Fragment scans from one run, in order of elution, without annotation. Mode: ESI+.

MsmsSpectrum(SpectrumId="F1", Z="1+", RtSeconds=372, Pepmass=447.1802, peakList={105.0337: 10000, 106.0371: 1393, 137.0596: 714, 161.0595: 1288, 233.0956: 559, 265.0859: 936, 265.1220: 551, 293.1168: 822, 297.1117: 1493, 298.1154: 650})

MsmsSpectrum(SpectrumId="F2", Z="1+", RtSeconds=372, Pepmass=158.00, peakList={74.9381: 3486, 76.9335: 2223, 78.9975: 1240, 92.9485: 1207, 97.0080: 2129, 106.9922: 6899, 115.9643: 10000, 117.9597: 7139, 125.0026: 7183, 133.9747: 1465})

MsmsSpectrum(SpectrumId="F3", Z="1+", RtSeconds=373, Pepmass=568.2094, peakList={105.0337: 10000, 261.0918: 502, 277.0852: 1394, 281.0813: 1527, 292.1080: 1210, 293.1159: 652, 297.1114: 582, 309.1118: 2832, 324.1350: 614, 431.1474: 1791})

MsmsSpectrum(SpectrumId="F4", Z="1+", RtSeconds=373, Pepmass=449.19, peakList={105.0338: 10000, 106.0371: 3481, 137.0597: 741, 161.0597: 1004, 162.0634: 580, 265.0854: 654, 266.0888: 878, 294.1202: 905, 297.1113: 672, 298.1155: 1440})

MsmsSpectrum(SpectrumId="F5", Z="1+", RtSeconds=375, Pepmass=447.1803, peakList={105.0338: 10000, 106.0373: 653, 137.0597: 701, 161.0593: 1305, 163.0751: 540, 265.0863: 983, 265.1217: 515, 278.0939: 532, 293.1159: 935, 297.1118: 1677})

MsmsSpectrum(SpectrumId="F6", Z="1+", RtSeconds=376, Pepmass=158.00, peakList={74.9380: 3748, 76.9334: 2159, 92.9484: 1088, 97.0079: 1869, 106.9921: 5522, 115.9642: 10000, 117.9596: 7222, 125.0025: 5806, 133.9746: 1707, 135.9699: 1208})

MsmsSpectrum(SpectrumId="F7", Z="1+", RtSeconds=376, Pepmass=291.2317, peakList={67.0549: 3616, 79.0546: 5503, 81.0703: 5410, 93.0702: 10000, 95.0858: 4561, 107.0858: 7363, 121.1012: 6899, 135.1168: 8008, 147.1169: 2097, 149.1325: 4263})

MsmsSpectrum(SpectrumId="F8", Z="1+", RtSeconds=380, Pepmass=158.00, peakList={74.9380: 3577, 76.9335: 2167, 92.9485: 1141, 97.0079: 1627, 106.9922: 5254, 115.9642: 10000, 117.9596: 7026, 125.0026: 5659, 133.9746: 1747, 135.9700: 1315})

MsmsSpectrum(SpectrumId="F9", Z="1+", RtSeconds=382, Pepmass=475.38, peakList={57.0705: 360, 58.0658: 915, 59.0735: 329, 60.0814: 446, 144.1017: 1094, 236.1490: 10000, 237.1523: 1725, 456.3675: 660, 457.3711: 370, 475.3815: 512})

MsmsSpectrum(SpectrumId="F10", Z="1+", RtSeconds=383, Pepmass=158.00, peakList={74.9380: 3960, 76.9334: 2229, 92.9484: 1112, 97.0079: 1472, 106.9921: 4717, 115.9642: 10000, 117.9596: 7148, 125.0025: 5010, 133.9745: 1644, 135.9699: 1213})

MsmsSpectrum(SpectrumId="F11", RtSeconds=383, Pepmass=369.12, peakList={81.0701: 372, 91.0546: 356, 95.0857: 380, 153.0701: 632, 229.1007: 305, 233.0359: 1054, 251.0459: 510, 324.3242: 484, 327.0777: 10000, 328.0803: 1183})

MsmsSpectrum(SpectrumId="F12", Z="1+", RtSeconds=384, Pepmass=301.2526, peakList={81.0703: 8511, 95.0859: 10000, 105.0700: 3853, 107.0856: 4980, 109.1013: 5273, 121.1013: 5190, 133.1012: 5493, 149.1323: 4297, 173.1322: 3955, 283.2418: 5493})

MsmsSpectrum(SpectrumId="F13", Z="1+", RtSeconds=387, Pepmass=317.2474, peakList={81.0703: 7383, 95.0857: 9834, 107.0858: 6895, 109.1014: 10000, 121.1010: 7456, 123.1167: 6704, 147.1165: 6733, 149.1323: 7407, 161.1325: 6133, 271.2414: 5972})

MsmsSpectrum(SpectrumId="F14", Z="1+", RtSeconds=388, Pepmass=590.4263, peakList={57.0705: 2122, 71.0861: 4351, 85.1017: 2289, 87.0445: 1354, 89.0601: 10000, 121.0649: 2866, 133.0859: 3118, 147.0801: 1277, 165.0909: 1145, 247.2058: 2922})

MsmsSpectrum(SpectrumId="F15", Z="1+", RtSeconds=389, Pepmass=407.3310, peakList={64.0011: 5229, 81.0703: 8242, 95.0859: 10000, 107.0857: 6870, 109.1014: 5649, 119.0856: 6914, 121.1013: 6143, 147.1167: 5210, 159.1168: 9429, 173.1321: 5405})

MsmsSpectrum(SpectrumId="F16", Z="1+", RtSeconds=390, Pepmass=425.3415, peakList={81.0704: 6934, 93.0702: 4531, 95.0858: 10000, 107.0858: 6904, 109.1014: 4968, 121.1012: 6074, 123.1168: 3406, 133.1011: 3557, 147.1167: 4041, 149.1324: 5879})

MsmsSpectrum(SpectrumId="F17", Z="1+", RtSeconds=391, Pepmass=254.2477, peakList={55.0549: 3604, 57.0706: 6504, 69.0705: 9307, 71.0860: 3479, 81.0704: 4399, 83.0860: 10000, 95.0859: 3826, 97.1015: 7905, 114.0915: 3384, 135.1168: 3669})

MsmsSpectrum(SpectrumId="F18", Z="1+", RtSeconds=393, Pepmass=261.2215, peakList={67.0548: 5166, 79.0547: 5229, 81.0703: 7866, 93.0703: 10000, 95.0859: 6001, 107.0858: 8491, 121.1013: 8989, 135.1168: 7124, 149.1322: 5161, 261.2210: 6294})

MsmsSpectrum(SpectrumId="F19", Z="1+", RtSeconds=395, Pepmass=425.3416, peakList={95.0859: 10000, 107.0858: 7266, 109.1013: 7158, 119.0856: 4841, 121.1013: 8408, 133.1012: 4421, 135.1168: 5039, 161.1323: 4395, 175.1480: 7021, 189.1637: 5195})

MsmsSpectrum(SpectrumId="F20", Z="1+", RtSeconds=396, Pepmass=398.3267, peakList={55.0550: 1091, 69.0705: 1366, 74.0242: 318, 96.0812: 10000, 97.0844: 355, 114.0916: 621, 142.0863: 7354, 143.0898: 316, 160.0967: 1109})

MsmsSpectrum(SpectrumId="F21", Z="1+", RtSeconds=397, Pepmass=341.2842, peakList={81.0704: 10000, 93.0702: 4902, 95.0859: 8291, 107.0859: 5874, 109.1014: 5571, 119.0857: 8813, 121.1013: 6675, 149.1323: 5552, 159.1168: 6021, 283.2417: 6099})

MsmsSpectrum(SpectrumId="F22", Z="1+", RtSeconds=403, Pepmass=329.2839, peakList={69.0705: 5322, 81.0704: 5078, 95.0859: 10000, 107.0858: 6440, 109.1014: 7217, 121.1014: 8101, 133.1011: 6030, 147.1167: 6528, 161.1324: 5806, 173.1325: 4790})

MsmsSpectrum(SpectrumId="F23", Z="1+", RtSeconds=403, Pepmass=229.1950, peakList={105.0701: 795, 119.0856: 747, 121.1011: 753, 131.0855: 3398, 133.1011: 869, 145.1010: 3809, 159.1167: 2532, 173.1323: 10000, 174.1357: 984, 229.1948: 3687})

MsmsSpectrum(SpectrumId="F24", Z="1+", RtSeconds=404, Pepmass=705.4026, peakList={347.0943: 564, 543.3502: 9834, 544.3538: 1516, 705.4027: 10000})

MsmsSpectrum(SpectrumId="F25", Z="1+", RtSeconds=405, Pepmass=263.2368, peakList={57.0706: 1957, 67.0548: 6216, 81.0703: 8921, 93.0702: 2301, 95.0859: 10000, 109.1014: 5991, 121.1012: 2169, 123.1168: 2954, 133.1012: 2292, 263.2368: 2327})

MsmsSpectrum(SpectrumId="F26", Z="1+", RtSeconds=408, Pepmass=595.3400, peakList={64.0563: 748, 480.2167: 2180, 495.2398: 3499, 496.2462: 2383, 511.2713: 7749, 512.2742: 1792, 529.2822: 10000, 530.2868: 2024, 531.2975: 4988, 532.2995: 723})

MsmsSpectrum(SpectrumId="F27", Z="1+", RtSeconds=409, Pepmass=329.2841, peakList={81.0703: 7368, 95.0859: 10000, 107.0858: 6719, 109.1014: 7417, 119.0856: 4912, 121.1013: 7026, 133.1012: 4858, 135.1169: 4895, 147.1168: 5703, 161.1324: 6187})

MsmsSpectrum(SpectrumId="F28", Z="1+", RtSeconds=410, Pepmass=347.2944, peakList={81.0703: 8066, 93.0703: 5732, 95.0859: 10000, 107.0857: 8091, 109.1014: 9326, 121.1013: 7480, 133.1012: 5273, 135.1169: 7485, 147.1168: 5132, 163.1479: 5776})

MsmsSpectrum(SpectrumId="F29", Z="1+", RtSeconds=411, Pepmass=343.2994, peakList={81.0704: 9844, 93.0702: 4680, 95.0859: 10000, 107.0858: 7163, 109.1015: 7393, 119.0856: 5508, 121.1013: 7412, 147.1168: 4827, 149.1324: 7969, 161.1324: 7744})

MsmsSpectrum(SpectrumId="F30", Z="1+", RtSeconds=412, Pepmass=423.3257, peakList={81.0704: 9541, 95.0859: 10000, 105.0702: 6235, 107.0858: 8730, 109.1014: 8008, 119.0857: 8101, 121.1014: 9277, 149.1324: 6680, 151.0753: 7876, 159.1168: 6528})

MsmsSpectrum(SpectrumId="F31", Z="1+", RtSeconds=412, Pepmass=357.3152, peakList={81.0704: 10000, 95.0859: 9839, 107.0857: 6509, 109.1014: 9253, 121.1013: 6348, 123.1169: 4883, 135.1169: 4653, 149.1324: 7178, 161.1321: 4470, 163.1479: 4207})

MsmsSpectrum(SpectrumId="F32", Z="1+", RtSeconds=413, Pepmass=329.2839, peakList={81.0704: 8130, 95.0859: 10000, 107.0858: 6606, 109.1015: 8511, 121.1014: 7002, 133.1012: 5298, 135.1170: 6997, 147.1169: 6377, 161.1326: 5854, 189.1639: 4946})

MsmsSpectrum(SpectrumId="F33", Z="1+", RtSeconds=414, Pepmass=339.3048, peakList={69.0705: 3887, 81.0704: 9287, 95.0859: 10000, 107.0859: 5112, 109.1015: 7139, 119.0858: 3877, 121.1014: 4258, 123.1169: 3682, 159.1169: 3657, 339.3043: 6846})

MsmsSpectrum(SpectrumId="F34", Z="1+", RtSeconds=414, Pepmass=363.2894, peakList={81.0704: 5425, 89.0601: 4497, 93.0703: 6611, 95.0860: 7344, 99.0444: 10000, 107.0858: 5874, 109.1015: 5884, 121.1015: 5000, 133.1013: 5112, 149.1326: 7354})

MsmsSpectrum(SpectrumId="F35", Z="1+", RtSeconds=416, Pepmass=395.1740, peakList={57.0706: 496, 89.0602: 430, 98.0968: 10000, 99.1001: 360, 182.1539: 1588, 311.1170: 5107, 312.1189: 453, 317.1783: 480})

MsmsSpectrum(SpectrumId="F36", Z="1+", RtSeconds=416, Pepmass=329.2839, peakList={69.0705: 4077, 81.0704: 10000, 93.0702: 3503, 95.0859: 7485, 107.0858: 4509, 109.1014: 5444, 121.1013: 5186, 133.1011: 3535, 147.1168: 4312, 161.1322: 3477})

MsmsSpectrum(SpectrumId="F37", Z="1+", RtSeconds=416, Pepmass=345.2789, peakList={81.0704: 8110, 93.0702: 5747, 95.0859: 9712, 107.0857: 6982, 109.1013: 10000, 119.0856: 4197, 121.1013: 8516, 133.1009: 4172, 135.1167: 5059, 161.1325: 3999})

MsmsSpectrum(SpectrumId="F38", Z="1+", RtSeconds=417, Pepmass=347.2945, peakList={81.0704: 7290, 83.0860: 5474, 93.0703: 3767, 95.0859: 10000, 97.1016: 5498, 107.0858: 5898, 109.1014: 8047, 121.1014: 6333, 123.1170: 8091, 133.1012: 4104})

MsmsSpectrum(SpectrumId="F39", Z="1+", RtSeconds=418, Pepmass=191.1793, peakList={69.0704: 2588, 81.0704: 1365, 93.0703: 2219, 95.0859: 6992, 107.0858: 4092, 109.1014: 3804, 121.1013: 7769, 135.1168: 6699, 149.1324: 2019, 191.1793: 10000})

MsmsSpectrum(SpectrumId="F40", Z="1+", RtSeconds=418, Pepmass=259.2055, peakList={69.0705: 3115, 119.0857: 3862, 123.1170: 3101, 133.1014: 3279, 145.1012: 3096, 159.1167: 3586, 175.1481: 10000, 185.1322: 2913, 201.1639: 3943, 259.2054: 5342})

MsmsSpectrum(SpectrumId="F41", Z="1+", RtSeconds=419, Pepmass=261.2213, peakList={69.0705: 5791, 95.0860: 8267, 107.0859: 5815, 109.0651: 6807, 109.1015: 6763, 121.1014: 6426, 147.1169: 5513, 203.1795: 6313, 243.2107: 7554, 261.2213: 10000})

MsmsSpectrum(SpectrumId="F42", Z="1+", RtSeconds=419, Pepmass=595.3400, peakList={262.0860: 2399, 280.0963: 1904, 294.0758: 5479, 449.2344: 4595, 450.2412: 2413, 451.2508: 2773, 465.2668: 5933, 467.2826: 10000, 468.2860: 1667, 531.2983: 2566})

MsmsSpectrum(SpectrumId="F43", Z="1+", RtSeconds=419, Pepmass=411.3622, peakList={81.0704: 4141, 95.0859: 10000, 107.0858: 6685, 109.1015: 5078, 121.1014: 6006, 135.1169: 4094, 149.1325: 4585, 163.1481: 8154, 189.1638: 4060, 203.1793: 3008})

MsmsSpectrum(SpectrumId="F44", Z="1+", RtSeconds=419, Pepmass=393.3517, peakList={81.0704: 5322, 95.0859: 10000, 107.0858: 4084, 109.1015: 5625, 119.0857: 3550, 121.1014: 3777, 123.1170: 3228, 135.1169: 3040, 137.1325: 3328, 159.1168: 3450})

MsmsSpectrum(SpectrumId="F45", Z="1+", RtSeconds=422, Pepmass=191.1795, peakList={69.0705: 2783, 81.0703: 1732, 93.0703: 2397, 95.0859: 7793, 107.0858: 4116, 109.1014: 4099, 121.1013: 8340, 135.1168: 7290, 149.1324: 1976, 191.1793: 10000})

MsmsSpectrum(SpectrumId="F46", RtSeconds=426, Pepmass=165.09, peakList={84.9462: 360, 102.9566: 405, 115.9643: 10000, 116.9721: 2720, 133.9747: 1242, 137.0961: 687, 142.9661: 338, 165.0910: 2133})

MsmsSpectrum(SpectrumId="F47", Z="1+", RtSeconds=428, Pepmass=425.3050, peakList={69.0705: 2327, 81.0704: 2708, 95.0859: 3440, 107.0859: 2727, 109.1015: 3335, 121.1012: 2566, 133.1012: 2307, 135.1169: 2145, 151.0753: 10000, 191.1067: 3459})

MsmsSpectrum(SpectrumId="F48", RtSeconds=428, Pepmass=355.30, peakList={81.0704: 10000, 93.0703: 5076, 95.0859: 7485, 107.0859: 6441, 109.1014: 6410, 119.0857: 3971, 121.1013: 5598, 149.1325: 5937, 161.1326: 4188, 189.1639: 7326})

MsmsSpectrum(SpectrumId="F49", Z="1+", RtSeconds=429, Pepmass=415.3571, peakList={69.0705: 5093, 81.0704: 7998, 93.0702: 5703, 95.0859: 9746, 107.0858: 6533, 109.1014: 9258, 119.0858: 4287, 121.1013: 10000, 133.1012: 5005, 135.1169: 7070})

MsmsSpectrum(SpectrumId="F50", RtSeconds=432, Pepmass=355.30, peakList={81.0704: 9370, 95.0858: 8727, 105.0699: 4232, 107.0858: 7104, 109.1013: 7528, 119.0857: 6172, 121.1013: 6382, 149.1324: 5687, 159.1167: 10000, 161.1319: 4322})

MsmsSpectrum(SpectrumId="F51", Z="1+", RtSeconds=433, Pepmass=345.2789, peakList={69.0705: 5479, 81.0704: 7046, 93.0703: 5308, 95.0860: 8638, 107.0859: 4702, 109.1015: 10000, 119.0857: 4414, 121.1014: 6323, 133.1015: 3577, 135.1166: 3208})

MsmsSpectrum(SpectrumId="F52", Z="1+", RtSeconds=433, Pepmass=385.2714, peakList={69.0703: 3820, 81.0703: 9500, 93.0700: 3779, 95.0860: 10000, 107.0859: 5886, 109.1016: 5599, 121.1012: 5842, 133.1008: 3930, 135.1169: 4169, 149.0574: 8676})

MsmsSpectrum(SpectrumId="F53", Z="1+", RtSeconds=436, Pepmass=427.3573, peakList={81.0704: 9814, 93.0703: 4456, 95.0860: 10000, 107.0858: 6226, 109.1015: 7930, 119.0856: 5430, 121.1013: 7271, 135.1168: 4373, 149.1325: 5562, 161.1327: 5293})

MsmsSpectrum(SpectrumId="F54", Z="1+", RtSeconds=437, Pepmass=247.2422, peakList={67.0549: 2830, 81.0704: 5386, 93.0703: 5635, 95.0860: 6333, 107.0859: 5435, 109.1015: 3755, 121.1014: 8257, 135.1169: 10000, 149.1325: 5928, 247.2420: 3911})

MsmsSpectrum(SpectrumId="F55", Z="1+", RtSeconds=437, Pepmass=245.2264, peakList={95.0860: 4172, 109.1016: 3826, 123.1171: 2932, 135.1170: 3340, 149.1326: 3386, 161.1326: 3088, 163.1482: 4675, 175.1483: 4915, 189.1639: 5479, 245.2265: 10000})

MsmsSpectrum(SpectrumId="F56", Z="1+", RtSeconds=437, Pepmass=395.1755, peakList={57.0707: 348, 81.0704: 474, 95.0859: 447, 98.0969: 10000, 99.1002: 346, 107.0860: 469, 182.1540: 1509, 311.1172: 5244, 312.1193: 406, 395.1725: 306})

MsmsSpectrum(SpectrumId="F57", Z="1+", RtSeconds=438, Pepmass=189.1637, peakList={81.0704: 2673, 93.0703: 1290, 95.0859: 4114, 105.0702: 2698, 107.0858: 2671, 119.0857: 3359, 133.1012: 6050, 147.1167: 3123, 161.1323: 1514, 189.1637: 10000})

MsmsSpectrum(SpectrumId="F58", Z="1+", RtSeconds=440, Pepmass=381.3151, peakList={81.0703: 10000, 93.0702: 6348, 95.0859: 9429, 105.0701: 6128, 107.0857: 7300, 109.1014: 5806, 119.0857: 6367, 149.1324: 5596, 159.1167: 5620, 161.1325: 5264})

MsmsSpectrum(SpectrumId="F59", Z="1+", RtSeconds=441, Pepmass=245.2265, peakList={95.0859: 4316, 109.1015: 3823, 121.1014: 3457, 123.1170: 3445, 149.1325: 3337, 161.1326: 4011, 163.1481: 4856, 175.1481: 5557, 189.1638: 6064, 245.2262: 10000})

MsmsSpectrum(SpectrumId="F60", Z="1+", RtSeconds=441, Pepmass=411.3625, peakList={81.0704: 5381, 95.0859: 10000, 107.0859: 5220, 109.1015: 6279, 121.1013: 5400, 135.1169: 4326, 149.1326: 3770, 175.1481: 3599, 189.1637: 4485, 203.1797: 3425})

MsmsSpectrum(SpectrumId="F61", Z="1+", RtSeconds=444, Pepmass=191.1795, peakList={69.0705: 1918, 83.0860: 1028, 93.0703: 1503, 95.0859: 5537, 107.0858: 2954, 109.1015: 2507, 121.1014: 5801, 135.1169: 4692, 149.1324: 1121, 191.1794: 10000})

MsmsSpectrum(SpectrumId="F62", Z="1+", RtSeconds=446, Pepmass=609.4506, peakList={67.0548: 5854, 81.0704: 9331, 93.0702: 5923, 95.0859: 10000, 107.0858: 6030, 109.1015: 6328, 119.0857: 4709, 121.1014: 4753, 145.1012: 4277, 171.1168: 4199})

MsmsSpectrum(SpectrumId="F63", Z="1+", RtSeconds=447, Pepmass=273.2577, peakList={81.0704: 8286, 95.0859: 10000, 107.0858: 5610, 109.1015: 8354, 121.1014: 6479, 123.1170: 5889, 135.1168: 4875, 149.1325: 7681, 163.1481: 4768, 273.2574: 4741})

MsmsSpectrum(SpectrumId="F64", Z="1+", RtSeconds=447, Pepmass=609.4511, peakList={67.0548: 6978, 81.0704: 10000, 93.0702: 6143, 95.0859: 9497, 107.0859: 6079, 109.1015: 4995, 119.0857: 5273, 121.1013: 4858, 133.1012: 5024, 145.1012: 4453})

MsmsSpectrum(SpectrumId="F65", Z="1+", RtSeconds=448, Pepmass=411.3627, peakList={81.0704: 5396, 95.0859: 10000, 107.0859: 4912, 109.1014: 6270, 121.1013: 5596, 135.1169: 4988, 147.1168: 3323, 161.1325: 3623, 175.1480: 3909, 189.1636: 3838})

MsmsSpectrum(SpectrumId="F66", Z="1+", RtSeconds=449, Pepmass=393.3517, peakList={81.0704: 5957, 95.0860: 10000, 107.0859: 4150, 109.1015: 4585, 121.1013: 4126, 137.1326: 3596, 149.1325: 5034, 215.1796: 3965, 255.2106: 4246, 393.3519: 3564})

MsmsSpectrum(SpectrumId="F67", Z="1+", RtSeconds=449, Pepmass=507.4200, peakList={81.0704: 9731, 93.0702: 5996, 95.0858: 10000, 107.0858: 8247, 109.1013: 6641, 119.0857: 5103, 121.1012: 7856, 133.1012: 4121, 147.1167: 4202, 159.1168: 4224})

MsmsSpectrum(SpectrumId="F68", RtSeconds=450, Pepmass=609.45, peakList={57.0706: 5391, 67.0548: 5029, 69.0704: 4812, 81.0704: 8081, 93.0703: 6802, 95.0858: 10000, 107.0858: 6299, 109.1014: 6777, 121.1012: 4500, 133.1012: 3948})

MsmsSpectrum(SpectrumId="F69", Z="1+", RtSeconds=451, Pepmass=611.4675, peakList={67.0549: 6157, 81.0704: 9980, 89.0602: 5479, 93.0703: 7300, 95.0860: 10000, 107.0859: 7124, 109.1015: 5435, 121.1014: 5771, 133.1012: 5420, 147.1167: 5649})

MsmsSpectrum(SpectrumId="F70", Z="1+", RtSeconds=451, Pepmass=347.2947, peakList={81.0704: 7285, 93.0703: 3953, 95.0860: 10000, 99.0444: 3857, 107.0858: 4587, 109.1015: 6182, 121.1014: 4089, 123.1170: 3801, 135.1169: 3096, 149.1324: 3203})

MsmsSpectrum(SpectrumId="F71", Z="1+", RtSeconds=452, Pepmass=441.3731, peakList={81.0703: 5835, 95.0859: 8555, 101.0601: 3311, 107.0858: 4612, 109.1015: 5723, 111.0443: 3589, 121.1013: 3845, 135.1169: 3611, 177.1635: 3948, 219.1742: 10000})

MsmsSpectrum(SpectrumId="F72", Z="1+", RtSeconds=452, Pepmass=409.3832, peakList={81.0703: 5107, 95.0859: 10000, 107.0857: 3240, 109.1014: 8843, 121.1013: 4541, 123.1169: 3889, 135.1168: 2837, 137.1324: 4309, 149.1324: 4094, 163.1481: 3184})

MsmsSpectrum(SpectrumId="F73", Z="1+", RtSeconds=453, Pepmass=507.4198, peakList={81.0704: 10000, 93.0703: 6177, 95.0859: 9873, 107.0858: 8135, 109.1014: 6865, 119.0857: 5737, 121.1013: 7485, 135.1168: 5425, 147.1168: 5137, 159.1167: 4607})

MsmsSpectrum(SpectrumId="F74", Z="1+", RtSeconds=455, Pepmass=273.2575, peakList={69.0704: 4907, 81.0704: 8760, 95.0859: 10000, 107.0858: 7100, 109.1014: 8931, 121.1013: 7441, 123.1169: 5239, 135.1168: 5317, 149.1324: 7603, 163.1480: 6572})

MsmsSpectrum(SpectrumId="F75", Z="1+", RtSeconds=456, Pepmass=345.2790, peakList={69.0705: 4346, 81.0704: 7144, 95.0860: 10000, 99.0445: 4409, 107.0858: 5713, 109.1015: 7256, 119.0857: 4280, 121.1013: 5830, 123.1171: 4082, 133.1013: 3933})

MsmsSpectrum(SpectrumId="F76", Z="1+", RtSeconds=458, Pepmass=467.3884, peakList={81.0704: 5645, 95.0859: 8975, 107.0859: 6143, 109.1015: 7432, 119.0857: 4712, 121.1014: 6797, 123.1171: 4590, 135.1169: 5664, 161.1324: 5083, 203.1794: 10000})

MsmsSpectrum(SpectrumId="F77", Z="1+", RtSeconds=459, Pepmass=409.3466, peakList={81.0704: 7212, 93.0703: 4033, 95.0859: 10000, 107.0859: 5986, 109.1015: 7129, 119.0858: 4724, 121.1014: 5601, 135.1170: 4377, 149.1324: 6138, 161.1324: 4038})

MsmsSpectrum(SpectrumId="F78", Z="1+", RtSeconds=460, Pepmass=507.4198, peakList={69.0705: 4065, 81.0704: 10000, 93.0703: 4985, 95.0859: 8784, 105.0702: 4175, 107.0859: 7144, 109.1015: 6738, 119.0858: 4646, 121.1014: 6025, 135.1168: 4321})

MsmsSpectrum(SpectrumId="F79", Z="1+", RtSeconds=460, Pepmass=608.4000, peakList={57.0706: 5493, 71.0861: 4663, 81.0704: 5190, 95.0859: 6611, 107.0858: 4456, 109.1014: 4526, 119.0856: 3762, 189.1637: 8032, 201.1636: 10000, 215.1793: 3879})

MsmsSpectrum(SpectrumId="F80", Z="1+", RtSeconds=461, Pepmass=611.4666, peakList={67.0548: 7432, 69.0705: 5610, 81.0704: 10000, 93.0703: 8501, 95.0859: 9927, 107.0857: 6797, 109.1015: 6660, 119.0859: 5308, 121.1013: 5293, 145.1011: 5713})

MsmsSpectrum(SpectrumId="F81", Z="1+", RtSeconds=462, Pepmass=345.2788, peakList={69.0704: 4333, 81.0704: 10000, 85.0289: 4819, 95.0859: 7510, 107.0858: 6118, 109.1016: 8037, 119.0861: 4187, 121.1015: 6416, 147.1168: 4487, 149.1325: 4387})

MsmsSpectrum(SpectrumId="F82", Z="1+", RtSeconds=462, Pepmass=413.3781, peakList={81.0704: 6489, 83.0860: 5720, 95.0859: 10000, 107.0858: 4329, 109.1014: 7046, 121.1013: 4798, 135.1168: 5823, 147.1168: 4093, 149.1324: 4255, 161.1324: 4788})

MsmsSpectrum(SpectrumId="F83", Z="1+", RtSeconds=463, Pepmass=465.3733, peakList={81.0704: 10000, 93.0703: 5854, 95.0860: 9395, 107.0859: 8071, 109.1015: 6475, 119.0859: 5522, 121.1014: 6895, 133.1013: 4231, 135.1169: 4319, 159.1171: 4412})

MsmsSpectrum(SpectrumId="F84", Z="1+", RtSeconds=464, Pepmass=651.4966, peakList={108.0548: 964, 176.1173: 831, 193.1203: 1659, 261.1820: 1182, 313.2138: 2620, 331.2239: 6558, 449.3383: 3254, 619.4696: 10000, 620.4752: 2568, 651.4958: 5796})

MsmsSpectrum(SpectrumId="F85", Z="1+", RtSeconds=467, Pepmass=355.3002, peakList={81.0704: 8696, 93.0703: 6499, 95.0860: 10000, 107.0858: 8955, 109.1015: 6953, 121.1013: 6973, 135.1169: 5815, 147.1168: 6118, 159.1167: 5835, 161.1325: 9434})

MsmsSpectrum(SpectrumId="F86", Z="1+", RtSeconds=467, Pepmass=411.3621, peakList={81.0704: 8472, 95.0859: 10000, 107.0858: 5415, 109.1014: 7217, 121.1013: 6431, 135.1168: 4001, 147.1168: 3479, 149.1325: 4707, 159.1167: 3672, 161.1324: 4233})

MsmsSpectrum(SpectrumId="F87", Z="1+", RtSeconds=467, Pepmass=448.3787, peakList={81.0704: 8730, 93.0703: 8091, 95.0859: 10000, 105.0701: 4321, 107.0858: 8652, 109.1014: 6548, 119.0859: 5728, 121.1013: 6533, 133.1013: 5278, 135.1170: 4534})

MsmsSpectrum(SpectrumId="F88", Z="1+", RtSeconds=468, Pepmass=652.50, peakList={193.1201: 676, 194.1277: 1091, 245.1512: 3984, 246.1547: 703, 263.1617: 10000, 264.1651: 2079, 345.2415: 951, 467.3488: 704, 633.4856: 589, 652.4992: 4565})

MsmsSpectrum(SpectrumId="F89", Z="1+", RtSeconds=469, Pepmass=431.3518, peakList={81.0704: 7002, 93.0703: 6021, 95.0860: 10000, 99.0444: 5957, 107.0858: 6597, 109.1015: 7891, 119.0856: 5093, 121.1014: 8066, 135.1170: 5166, 311.2944: 7661})

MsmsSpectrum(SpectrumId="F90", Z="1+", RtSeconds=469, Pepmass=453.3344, peakList={80.0238: 3491, 95.0857: 1409, 148.0859: 1556, 165.0888: 748, 215.1408: 1138, 285.1824: 10000, 286.1852: 1342, 327.0779: 3650, 369.1252: 1306, 453.3346: 5659})

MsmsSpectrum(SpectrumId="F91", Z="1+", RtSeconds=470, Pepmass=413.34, peakList={81.0705: 9536, 93.0704: 5020, 95.0860: 10000, 107.0859: 5962, 109.1016: 6734, 121.1015: 6661, 133.1014: 4004, 135.1170: 4357, 147.1169: 4080, 161.1326: 4128})

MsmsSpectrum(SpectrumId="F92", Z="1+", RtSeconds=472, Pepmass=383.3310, peakList={81.0703: 10000, 93.0702: 4316, 95.0858: 9741, 107.0857: 6001, 109.1014: 6890, 119.0856: 4204, 121.1012: 5752, 135.1167: 4714, 147.1167: 4041, 149.1323: 4814})

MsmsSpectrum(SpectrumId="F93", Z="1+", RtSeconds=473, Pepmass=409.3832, peakList={81.0704: 6196, 95.0860: 10000, 109.1015: 7690, 121.1014: 4941, 123.1170: 5527, 135.1169: 4841, 137.1326: 4717, 149.1326: 5503, 163.1482: 4136, 191.1795: 4580})

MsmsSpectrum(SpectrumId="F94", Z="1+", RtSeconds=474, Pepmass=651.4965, peakList={108.0549: 1382, 193.1195: 2142, 245.1511: 2101, 261.1833: 1159, 413.3023: 2180, 481.3655: 2820, 483.3436: 5186, 551.4059: 3372, 619.4678: 1438, 651.4958: 10000})

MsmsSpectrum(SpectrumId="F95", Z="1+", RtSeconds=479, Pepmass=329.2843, peakList={81.0705: 8979, 93.0705: 4382, 95.0860: 10000, 107.0859: 5674, 109.1016: 8970, 119.0858: 6694, 121.1015: 5762, 123.1171: 4824, 133.1015: 4399, 147.1169: 4348})

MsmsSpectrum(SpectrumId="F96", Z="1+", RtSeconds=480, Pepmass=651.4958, peakList={193.1209: 1643, 263.1624: 1783, 277.1775: 1273, 483.3443: 1360, 551.4073: 8530, 552.4115: 1871, 619.4700: 10000, 620.4747: 2268, 633.4846: 1261, 651.4958: 8525})

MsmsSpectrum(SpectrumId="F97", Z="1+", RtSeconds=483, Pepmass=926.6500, peakList={925.6445: 10000, 926.6479: 9966})

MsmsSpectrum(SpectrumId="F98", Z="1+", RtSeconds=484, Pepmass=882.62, peakList={881.6162: 10000, 882.6196: 9790})

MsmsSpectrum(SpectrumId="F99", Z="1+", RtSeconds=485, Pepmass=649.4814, peakList={193.1204: 992, 245.1508: 1440, 285.1812: 1089, 329.2093: 1708, 381.2762: 10000, 382.2800: 1342, 479.3468: 1169, 549.3939: 1862, 617.4526: 4431, 649.4775: 3801})

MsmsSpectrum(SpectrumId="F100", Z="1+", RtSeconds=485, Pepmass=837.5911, peakList={96.7663: 105, 837.5905: 10000})

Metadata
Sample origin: Euphorbiaceae
MS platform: Q-Exactive Plus
Preparation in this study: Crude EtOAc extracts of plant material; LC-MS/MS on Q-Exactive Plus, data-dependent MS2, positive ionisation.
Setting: New Caledonia
Material: plant crude extract
Extract: ethyl acetate
Method: Q-Exactive Plus, ddMS2, positive mode
Data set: New Caledonian Euphorbiaceae part2
Accession: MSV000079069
